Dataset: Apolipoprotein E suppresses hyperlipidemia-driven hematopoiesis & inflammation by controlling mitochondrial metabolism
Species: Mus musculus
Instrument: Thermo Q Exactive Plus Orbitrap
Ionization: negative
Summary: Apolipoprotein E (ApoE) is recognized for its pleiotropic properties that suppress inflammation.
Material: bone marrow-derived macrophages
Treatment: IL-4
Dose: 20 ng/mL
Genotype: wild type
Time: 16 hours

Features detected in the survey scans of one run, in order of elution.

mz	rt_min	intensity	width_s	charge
159.965	8.72	1.9e5	16	-
292.140	8.72	1.9e5	20	-
116.078	8.72	1.6e5	21	-
532.925	8.72	1.6e5	15	-
842.837	8.72	1.5e5	8	-
495.867	8.72	1.4e5	11	-
204.020	8.72	1.1e5	11	-
130.242	8.72	1.1e5	23	-
528.850	8.72	1.0e5	8	-
467.827	8.72	9.8e4	8	-
184.986	8.72	9.5e4	11	-
353.637	8.72	9.1e4	7	-
123.863	8.75	1.4e6	18	-
711.874	8.75	8.3e5	11	-
157.045	8.75	7.9e5	18	-
295.917	8.75	7.7e5	16	-
678.891	8.75	5.4e5	15	-
157.015	8.75	4.8e5	7	-
493.869	8.75	4.3e5	13	-
713.872	8.75	4.2e5	10	-
157.002	8.75	3.7e5	18	-
356.941	8.75	3.2e5	11	-
299.003	8.75	3.1e5	21	-
809.852	8.75	3.0e5	11	-
157.008	8.75	2.2e5	8	-
412.958	8.75	2.0e5	20	-
556.867	8.75	1.9e5	16	-
139.976	8.75	1.8e5	11	-
811.850	8.75	1.8e5	10	-
240.952	8.75	1.8e5	15	-
222.329	8.75	1.7e5	15	-
430.873	8.75	1.7e5	11	-
132.786	8.75	1.7e5	11	-
132.953	8.75	1.5e5	16	-
221.638	8.75	1.5e5	10	-
123.368	8.75	1.3e5	15	-
558.865	8.75	1.3e5	16	-
421.934	8.75	1.2e5	10	-
158.779	8.75	1.2e5	7	-
436.907	8.75	1.1e5	13	-
715.871	8.75	8.2e4	7	-
469.825	8.75	7.9e4	11	-
156.917	8.78	9.7e5	18	-
580.911	8.78	9.2e5	15	1
123.865	8.78	8.3e5	18	-
283.265	8.78	7.8e5	64	-
157.012	8.78	4.2e5	20	-
156.967	8.78	3.8e5	15	-
519.943	8.78	3.3e5	8	-
680.889	8.78	2.9e5	13	-
212.033	8.78	2.8e5	20	-
339.071	8.78	2.0e5	11	-
778.869	8.78	2.0e5	7	-
207.969	8.78	1.9e5	16	-
460.885	8.78	1.6e5	16	-
423.965	8.78	1.5e5	7	-
126.151	8.78	6.7e4	10	-
323.990	8.80	1.1e6	10	-
123.971	8.80	8.4e5	11	-
421.967	8.80	6.3e5	8	-
157.063	8.80	5.2e5	20	3
486.960	8.80	4.9e5	7	-
484.930	8.80	4.8e5	16	-
547.925	8.80	4.0e5	15	-
124.046	8.80	3.3e5	11	-
123.993	8.80	3.0e5	11	-
645.906	8.80	2.4e5	10	-
584.939	8.80	2.3e5	7	-
221.996	8.80	2.3e5	11	-
221.973	8.80	2.2e5	10	-
362.908	8.80	2.0e5	16	-
743.883	8.80	2.0e5	13	-
68.014	8.80	1.8e5	63	-
123.724	8.80	1.5e5	18	-
396.981	8.80	1.4e5	16	-
325.988	8.80	1.4e5	7	-
586.937	8.80	9.9e4	7	-
146.046	8.83	1.2e6	10	-
201.968	8.83	1.1e6	10	-
124.045	8.83	9.3e5	16	-
388.984	8.83	5.9e5	8	-
295.034	8.83	4.4e5	7	-
337.055	8.83	4.3e5	11	-
203.965	8.83	4.1e5	8	-
386.953	8.83	3.2e5	13	-
411.993	8.83	2.8e5	7	-
256.237	8.83	2.2e5	58	-
242.097	8.83	1.6e5	8	-
401.965	8.86	1.2e6	7	-
125.005	8.86	1.2e6	10	-
164.012	8.86	4.6e5	11	-
219.046	8.86	4.5e5	13	-
453.977	8.86	3.9e5	8	-
499.942	8.86	3.9e5	18	-
129.033	8.86	3.3e5	8	-
123.366	8.86	3.1e5	8	-
368.982	8.89	1.3e6	5	-
308.016	8.89	7.3e5	5	-
201.114	8.89	6.9e5	11	-
124.023	8.89	5.5e5	10	-
240.992	8.89	4.8e5	7	-
124.016	8.89	3.8e5	15	-
127.981	8.89	3.5e5	8	-
283.029	8.89	2.9e5	7	-
127.884	8.89	2.7e5	7	-
128.029	8.89	2.6e5	10	-
123.996	8.89	2.6e5	11	-
91.030	8.89	2.4e5	77	-
124.025	8.89	1.9e5	20	-
281.249	8.89	1.8e5	79	-
106.981	8.89	1.8e5	16	-
128.018	8.89	1.8e5	7	-
221.031	8.89	1.7e5	7	-
456.048	8.91	1.3e6	5	-
467.994	8.91	1.2e6	7	-
94.925	8.91	1.1e6	10	-
296.953	8.91	9.2e5	7	-
263.969	8.91	8.4e5	5	-
378.956	8.91	6.4e5	8	-
290.010	8.91	5.4e5	5	-
381.010	8.91	3.9e5	16	-
284.268	8.91	1.9e5	58	-
112.052	8.91	1.8e5	36	-
243.028	8.91	1.1e5	7	-
698.034	8.94	1.3e6	7	1
780.038	8.94	1.0e6	5	-
198.075	8.94	8.5e5	13	-
427.976	8.94	7.9e5	7	-
538.051	8.94	6.6e5	7	-
212.091	8.94	6.5e5	23	-
196.059	8.94	5.1e5	10	-
323.097	8.94	4.6e5	11	-
338.938	8.94	4.2e5	10	-
146.983	8.94	3.8e5	8	-
256.934	8.94	3.6e5	11	-
180.088	8.94	2.6e5	8	-
269.088	8.94	2.2e5	26	-
447.035	8.94	2.0e5	11	-
294.094	8.94	2.0e5	24	-
263.075	8.94	1.6e5	7	-
141.033	8.97	5.4e5	18	-
82.003	8.97	4.8e5	10	-
463.012	8.97	2.6e5	18	-
258.932	8.97	2.4e5	7	-
365.033	8.97	2.4e5	10	-
340.935	8.97	1.8e5	11	-
773.003	8.99	5.1e5	20	-
140.241	8.99	4.9e5	11	-
141.799	8.99	4.4e5	8	-
141.361	8.99	4.2e5	26	-
119.973	8.99	3.6e5	10	-
117.105	8.99	2.1e5	7	-
280.078	8.99	2.0e5	7	-
373.011	9.02	1.1e6	55	-
141.006	9.02	1.0e6	13	-
209.004	9.02	9.1e5	39	-
181.061	9.02	6.9e5	16	-
85.030	9.02	5.8e5	23	-
253.031	9.02	5.8e5	31	-
335.034	9.02	4.4e5	36	-
253.093	9.02	3.4e5	16	-
417.037	9.02	3.3e5	33	-
162.049	9.02	3.2e5	21	-
222.932	9.02	3.1e5	39	-
134.047	9.02	2.6e5	76	-
222.062	9.02	1.8e5	15	-
826.025	9.05	5.6e5	15	-
181.029	9.05	4.5e5	8	-
855.008	9.05	3.7e5	18	-
143.992	9.05	3.1e5	26	-
826.527	9.05	1.9e5	13	-
469.410	9.05	1.8e5	11	-
97.026	9.05	1.6e5	16	-
261.059	9.08	8.4e5	21	-
420.941	9.08	3.3e5	21	-
140.994	9.08	3.1e5	26	-
304.964	9.08	2.1e5	16	-
131.035	9.10	1.2e6	21	-
223.035	9.10	5.7e5	62	-
305.047	9.10	5.4e5	16	-
140.670	9.10	3.6e5	24	-
141.042	9.10	3.4e5	11	-
125.025	9.10	2.6e5	23	-
107.035	9.10	1.5e5	15	-
403.084	9.13	1.4e6	20	1
149.045	9.13	1.1e6	21	-
305.038	9.13	1.0e6	143	-
455.014	9.13	6.7e5	34	-
744.020	9.13	5.5e5	41	1
140.239	9.13	5.4e5	29	-
141.800	9.13	5.1e5	23	-
238.093	9.13	4.6e5	23	-
359.120	9.13	4.2e5	13	-
305.220	9.13	4.1e5	55	-
692.997	9.13	4.0e5	18	-
223.143	9.13	3.8e5	29	-
619.023	9.13	3.8e5	52	-
221.067	9.13	3.6e5	20	-
343.063	9.13	3.1e5	18	-
662.016	9.13	2.7e5	20	-
511.018	9.13	1.4e5	21	-
140.998	9.16	1.3e6	24	-
141.028	9.16	9.4e5	15	-
82.003	9.16	5.9e5	18	-
141.034	9.16	5.8e5	18	-
153.017	9.16	4.1e5	20	-
201.038	9.16	4.1e5	21	-
99.006	9.16	2.3e5	24	-
305.057	9.16	2.3e5	11	-
140.674	9.18	4.4e5	29	-
703.019	9.18	3.2e5	44	-
292.011	9.18	1.3e5	8	-
537.017	9.21	4.9e5	46	-
304.826	9.21	4.3e5	46	-
305.165	9.21	3.7e5	33	-
158.911	9.21	3.1e5	16	-
499.040	9.21	2.8e5	28	-
305.084	9.21	2.0e5	52	-
223.005	9.24	4.9e5	10	-
222.671	9.27	5.4e5	41	-
141.367	9.27	4.0e5	44	-
141.029	9.29	7.9e5	36	-
217.034	9.29	6.4e5	8	-
867.028	9.29	4.6e5	50	-
223.109	9.29	3.5e5	33	-
467.968	9.29	2.1e5	39	-
775.002	9.29	1.5e5	15	-
305.000	9.32	5.2e5	20	-
551.077	9.32	4.6e5	13	-
757.551	9.32	2.0e5	28	-
469.414	9.32	1.9e5	29	-
61.227	9.35	1.3e6	47	-
715.545	9.35	1.1e6	36	-
187.098	9.35	9.6e5	8	-
70.339	9.35	7.2e5	41	-
79.452	9.35	6.9e5	46	-
96.758	9.35	3.9e5	143	-
79.451	9.35	3.8e5	41	-
222.929	9.35	3.5e5	34	-
897.505	9.35	2.8e5	140	-
744.521	9.35	2.7e5	62	-
140.991	9.35	2.5e5	20	-
786.026	9.35	2.4e5	13	-
155.032	9.35	2.3e5	20	-
88.563	9.35	1.9e5	44	-
70.340	9.37	1.4e6	41	-
469.065	9.37	7.2e5	139	-
82.003	9.37	4.9e5	16	-
141.801	9.37	4.4e5	24	-
304.878	9.37	3.8e5	31	-
386.745	9.37	3.4e5	86	-
805.538	9.37	2.8e5	24	-
117.260	9.37	2.8e5	83	-
386.818	9.37	2.6e5	28	-
141.046	9.37	2.2e5	18	-
62.187	9.37	1.2e5	33	-
838.553	9.40	1.3e6	44	-
674.042	9.40	1.2e6	37	-
469.058	9.40	4.4e5	44	-
633.093	9.40	2.9e5	34	-
827.025	9.40	2.7e5	26	-
469.308	9.40	1.9e5	13	-
593.022	9.40	1.7e5	29	-
137.760	9.40	1.5e5	21	-
879.554	9.43	8.5e5	28	2
241.012	9.46	7.3e5	6	-
305.578	9.46	7.0e5	39	-
304.466	9.46	5.3e5	24	-
387.821	9.46	4.7e5	41	-
386.230	9.46	3.8e5	55	-
785.525	9.46	2.9e5	46	-
470.089	9.46	2.7e5	65	-
302.555	9.46	2.0e5	16	-
221.476	9.46	1.8e5	21	-
307.522	9.46	1.7e5	16	-
387.001	9.48	9.9e5	59	-
387.047	9.48	9.3e5	80	-
141.800	9.48	6.8e5	34	-
141.032	9.48	5.2e5	28	-
323.015	9.48	3.0e5	8	-
387.232	9.48	2.5e5	36	-
662.017	9.48	2.0e5	16	-
140.253	9.48	2.0e5	10	-
447.986	9.48	1.9e5	11	-
158.910	9.48	1.7e5	11	-
867.528	9.48	1.5e5	15	-
79.563	9.48	1.3e5	15	-
447.035	9.48	1.1e5	23	-
756.549	9.51	1.3e6	42	-
797.549	9.51	1.3e6	41	1
468.995	9.51	8.0e5	140	-
223.112	9.51	3.8e5	16	-
305.170	9.51	3.3e5	18	-
674.544	9.54	6.2e5	36	-
785.023	9.54	6.1e5	23	-
839.555	9.54	2.6e5	18	-
141.787	9.54	2.0e5	64	-
92.026	9.54	1.4e5	15	-
167.021	9.56	1.2e6	7	-
799.053	9.56	4.8e5	52	-
304.474	9.56	4.1e5	39	-
222.677	9.56	3.8e5	37	-
304.964	9.56	2.9e5	36	-
386.941	9.56	1.7e5	15	-
245.043	9.59	1.4e6	8	-
140.953	9.59	1.3e6	13	-
387.053	9.59	9.9e5	143	-
140.240	9.59	6.6e5	23	-
76.258	9.59	5.1e5	145	-
70.452	9.59	1.9e5	49	-
140.611	9.59	1.8e5	13	-
134.048	9.59	1.4e5	23	-
118.977	9.59	1.1e5	13	-
305.009	9.62	9.3e5	143	-
305.047	9.62	5.2e5	39	-
97.027	9.62	2.8e5	46	-
601.036	9.62	2.7e5	13	-
197.049	9.62	2.5e5	28	-
846.541	9.62	2.4e5	26	-
88.564	9.62	2.0e5	42	-
61.339	9.62	1.8e5	29	-
387.116	9.62	1.7e5	34	-
551.520	9.62	1.4e5	21	-
387.006	9.65	6.6e5	37	-
813.021	9.65	5.8e5	54	-
469.002	9.65	4.9e5	91	-
211.083	9.65	4.6e5	16	-
723.031	9.65	3.0e5	20	-
881.058	9.65	2.9e5	11	-
691.191	9.65	1.9e5	77	-
110.008	9.65	1.7e5	13	-
82.003	9.67	5.9e5	7	-
222.897	9.67	4.4e5	47	-
805.034	9.67	4.3e5	21	-
387.231	9.67	2.2e5	10	-
136.992	9.67	1.7e5	26	-
764.535	9.67	1.7e5	23	-
223.045	9.67	1.5e5	13	-
600.032	9.70	1.3e6	15	-
173.082	9.70	1.0e6	8	-
764.039	9.70	8.1e5	15	-
846.043	9.70	5.2e5	13	-
308.031	9.70	4.6e5	11	-
554.042	9.70	4.2e5	78	-
145.965	9.70	3.9e5	15	-
223.109	9.70	3.5e5	11	-
651.013	9.70	3.3e5	38	-
195.064	9.70	3.2e5	7	-
386.241	9.70	2.4e5	31	-
232.979	9.70	2.3e5	47	-
811.561	9.70	2.1e5	15	-
157.123	9.70	2.0e5	23	-
624.968	9.70	1.9e5	11	-
511.017	9.70	1.8e5	15	-
463.013	9.70	1.6e5	15	-
682.039	9.73	7.1e5	16	-
63.962	9.73	3.1e5	16	-
141.053	9.73	2.9e5	62	-
623.088	9.73	2.7e5	13	-
733.018	9.73	2.5e5	28	-
120.017	9.73	2.2e5	21	-
221.031	9.73	1.3e5	10	-
141.000	9.75	7.1e5	10	-
223.146	9.75	4.4e5	60	-
432.027	9.75	2.6e5	11	-
596.034	9.75	2.3e5	16	-
678.041	9.75	2.2e5	11	-
868.098	9.75	1.8e5	11	-
460.959	9.75	1.4e5	21	-
744.069	9.78	1.4e6	16	1
540.078	9.78	1.2e6	18	-
218.011	9.78	1.1e6	10	-
223.367	9.78	7.2e5	10	-
826.073	9.78	4.9e5	18	-
450.067	9.78	4.5e5	8	-
300.014	9.78	3.8e5	7	-
786.094	9.78	3.8e5	16	-
130.051	9.78	3.3e5	13	-
238.093	9.78	2.5e5	26	-
437.029	9.78	2.4e5	15	-
368.064	9.81	1.3e6	10	1
650.016	9.81	5.5e5	57	-
581.064	9.81	5.2e5	15	-
82.003	9.81	5.1e5	10	-
532.069	9.81	4.7e5	8	-
390.046	9.81	4.7e5	8	-
199.070	9.81	4.6e5	13	-
404.999	9.81	4.5e5	21	-
196.029	9.81	4.2e5	8	-
514.031	9.81	3.0e5	18	-
760.044	9.81	2.1e5	11	-
469.410	9.81	1.5e5	33	-
222.932	9.84	3.4e5	20	-
135.020	9.84	2.8e5	20	-
350.024	9.84	2.2e5	16	-
229.081	9.86	6.5e5	10	-
541.081	9.86	2.4e5	15	-
622.085	9.89	1.1e6	18	-
704.089	9.89	6.5e5	18	-
158.989	9.89	4.8e5	64	-
